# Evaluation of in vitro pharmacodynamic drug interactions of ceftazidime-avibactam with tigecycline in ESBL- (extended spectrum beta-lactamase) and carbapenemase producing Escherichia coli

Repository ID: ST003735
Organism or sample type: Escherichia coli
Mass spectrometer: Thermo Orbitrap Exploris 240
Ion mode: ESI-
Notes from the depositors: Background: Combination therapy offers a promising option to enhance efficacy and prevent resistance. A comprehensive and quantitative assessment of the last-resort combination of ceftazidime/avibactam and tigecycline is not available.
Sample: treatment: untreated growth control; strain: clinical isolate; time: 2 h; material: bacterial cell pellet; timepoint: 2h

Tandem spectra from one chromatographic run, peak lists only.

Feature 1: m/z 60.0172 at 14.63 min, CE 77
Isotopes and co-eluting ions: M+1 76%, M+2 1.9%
- 60.0173	100

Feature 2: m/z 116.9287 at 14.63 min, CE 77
- 116.9287	100
- 99.9259	36
- 92.8696	3
- 73.0296	21
- 45.0501	3

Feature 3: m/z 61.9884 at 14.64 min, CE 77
- 61.9884	100
- 45.9935	6

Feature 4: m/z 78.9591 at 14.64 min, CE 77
- 78.9592	100
- 56.8718	2
- 50.2558	2
- 42.8158	2

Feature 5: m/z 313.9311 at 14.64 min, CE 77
- 232.9176	17
- 186.1060	17
- 93.0550	16
- 61.9885	100

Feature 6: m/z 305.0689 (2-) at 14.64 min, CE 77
- 412.8972	77
- 343.1307	70
- 212.2805	72
- 167.1966	68
- 136.7921	63
- 101.3847	64
- 78.9590	100
- 78.2858	72
- 74.4914	76
- 69.7652	67
- 65.4332	80

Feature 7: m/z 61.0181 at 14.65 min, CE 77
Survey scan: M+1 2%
- 61.0182	100

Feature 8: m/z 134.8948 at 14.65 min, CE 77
- 134.8948	100
- 99.9258	8
- 43.9815	3

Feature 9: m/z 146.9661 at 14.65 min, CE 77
- 108.4062	3
- 98.4481	3
- 94.7133	3
- 87.0092	3
- 86.3066	3
- 70.6646	3
- 61.9884	100
- 47.3305	3
- 45.9936	4
- 45.4039	3

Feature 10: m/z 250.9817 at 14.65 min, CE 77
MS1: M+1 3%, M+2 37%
- 146.5099	96
- 123.6486	92
- 61.7596	100
- 55.2883	88

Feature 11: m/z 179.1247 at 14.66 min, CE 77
- 162.0985	4
- 136.0996	100
- 128.4246	3
- 123.5600	4
- 59.8052	4
- 59.6297	3
- 42.0180	6

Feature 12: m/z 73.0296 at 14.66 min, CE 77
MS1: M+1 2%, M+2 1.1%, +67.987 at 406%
- 73.0296	100
- 43.4009	5

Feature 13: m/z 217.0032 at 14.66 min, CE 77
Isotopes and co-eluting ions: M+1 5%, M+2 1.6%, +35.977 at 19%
- 217.0028	7
- 174.9922	31
- 84.9476	6
- 59.0139	100

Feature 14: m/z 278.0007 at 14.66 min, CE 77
- 261.7991	100
- 122.3080	100
- 61.9884	91
- 58.9557	87

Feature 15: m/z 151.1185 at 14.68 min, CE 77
- 151.1186	100
- 104.1097	1
- 102.0939	1
- 46.0016	1

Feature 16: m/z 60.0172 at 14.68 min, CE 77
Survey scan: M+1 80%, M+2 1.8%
- 60.0173	100

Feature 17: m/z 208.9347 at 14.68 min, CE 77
- 151.1188	100
- 123.0553	40
- 81.7647	36

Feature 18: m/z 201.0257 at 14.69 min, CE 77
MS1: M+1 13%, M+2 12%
- 157.0359	8
- 139.6502	7
- 126.7095	6
- 108.5732	5
- 108.3447	7
- 95.5922	6
- 89.3811	5
- 86.8692	6
- 59.2341	7
- 59.0139	100
- 53.7060	5
- 46.5120	6

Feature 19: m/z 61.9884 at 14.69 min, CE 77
- 61.9885	100
- 45.9935	7

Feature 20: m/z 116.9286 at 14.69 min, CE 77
- 116.9287	100
- 99.9259	31
- 73.0296	33

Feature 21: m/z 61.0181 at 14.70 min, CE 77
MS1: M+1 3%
- 61.0182	100

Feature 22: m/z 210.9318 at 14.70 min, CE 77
- 133.0442	100
- 78.9442	95
- 67.6893	93
- 65.1685	96
- 49.1764	89

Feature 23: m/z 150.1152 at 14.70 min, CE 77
- 150.1154	100
- 123.3566	8
- 74.0234	8
- 60.2857	7
- 58.3117	7

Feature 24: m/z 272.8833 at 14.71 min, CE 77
- 194.7776	9
- 116.9287	100
- 99.9261	38
- 63.5374	9

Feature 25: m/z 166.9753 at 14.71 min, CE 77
- 148.9737	56
- 78.9593	100
- 76.9704	26
- 41.9567	14

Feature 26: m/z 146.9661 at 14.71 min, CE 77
- 61.9885	100
- 45.9935	5

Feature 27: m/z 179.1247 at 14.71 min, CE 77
- 179.1250	8
- 162.0986	5
- 136.0996	100
- 58.9438	4

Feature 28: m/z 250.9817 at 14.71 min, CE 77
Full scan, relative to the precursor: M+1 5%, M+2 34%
- 174.0480	92
- 173.5152	90
- 141.3528	80
- 97.0318	100
- 56.9703	95
- 56.5936	100

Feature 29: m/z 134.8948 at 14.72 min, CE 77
- 134.8948	100
- 117.0089	5
- 99.9262	9
- 82.8736	4
- 44.9987	4

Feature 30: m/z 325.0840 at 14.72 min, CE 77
- 207.6542	9
- 154.9480	10
- 151.1184	100
- 63.5664	8
- 63.1401	8

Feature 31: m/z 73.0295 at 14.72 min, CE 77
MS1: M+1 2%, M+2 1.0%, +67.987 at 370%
- 73.0295	100
- 61.1059	6

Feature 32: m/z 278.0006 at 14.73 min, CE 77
- 120.1541	100
- 94.6769	82
- 61.9885	85
- 50.1820	84
- 50.1664	92

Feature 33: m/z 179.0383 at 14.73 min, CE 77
- 136.0997	100
- 134.4248	6
- 123.3880	6
- 95.6017	7
- 42.0179	8

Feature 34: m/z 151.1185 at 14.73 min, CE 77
- 151.1186	100
- 104.1097	1
- 102.0939	1

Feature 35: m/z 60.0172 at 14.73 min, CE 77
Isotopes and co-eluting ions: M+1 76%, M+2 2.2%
- 60.0173	100

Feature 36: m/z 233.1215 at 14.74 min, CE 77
- 214.9141	48
- 180.1950	5
- 154.9478	17
- 151.1185	100
- 127.9632	6
- 83.9069	5
- 81.1069	5
- 76.9701	8
- 67.8792	5

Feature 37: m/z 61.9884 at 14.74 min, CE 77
- 61.9884	100
- 45.9935	7

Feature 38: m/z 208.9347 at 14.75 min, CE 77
- 172.5993	34
- 151.1190	100
- 59.0976	36

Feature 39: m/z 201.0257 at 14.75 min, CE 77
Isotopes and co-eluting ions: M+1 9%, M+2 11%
- 161.0911	6
- 93.6527	6
- 59.0139	100
- 49.9734	7

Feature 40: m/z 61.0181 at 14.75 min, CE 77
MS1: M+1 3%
- 61.0182	100

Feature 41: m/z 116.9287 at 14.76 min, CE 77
- 116.9287	100
- 99.9258	29
- 99.0090	3
- 73.0296	22
- 48.0583	3

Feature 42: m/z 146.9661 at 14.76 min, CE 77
- 61.9885	100
- 45.9937	4

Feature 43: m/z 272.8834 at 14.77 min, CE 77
- 272.8844	13
- 116.9287	100
- 99.9263	32
- 95.0027	8

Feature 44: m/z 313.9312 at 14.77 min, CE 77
- 310.2236	18
- 78.6337	17
- 71.4470	16
- 61.9885	100
- 55.6786	15

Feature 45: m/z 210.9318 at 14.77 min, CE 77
- 189.1326	100
- 166.9465	100
- 162.6295	86
- 114.7034	95
- 69.3911	87
- 65.7181	93

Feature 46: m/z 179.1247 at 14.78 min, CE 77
- 136.0996	100
- 94.0040	8
- 53.9095	7

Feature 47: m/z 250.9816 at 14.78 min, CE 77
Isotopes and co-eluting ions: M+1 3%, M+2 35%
- 207.9923	100
- 191.0613	83
- 61.4182	100

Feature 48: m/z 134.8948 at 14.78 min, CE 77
- 134.8949	100
- 99.9261	15
- 48.0715	3

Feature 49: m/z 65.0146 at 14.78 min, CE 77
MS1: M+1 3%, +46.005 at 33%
- 65.0147	100
- 64.0066	6

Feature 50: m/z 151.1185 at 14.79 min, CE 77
- 151.1185	100
- 104.1097	1
- 102.0940	2

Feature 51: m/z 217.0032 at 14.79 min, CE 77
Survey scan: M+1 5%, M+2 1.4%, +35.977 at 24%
- 217.0034	10
- 174.9926	30
- 61.8824	5
- 59.0139	100
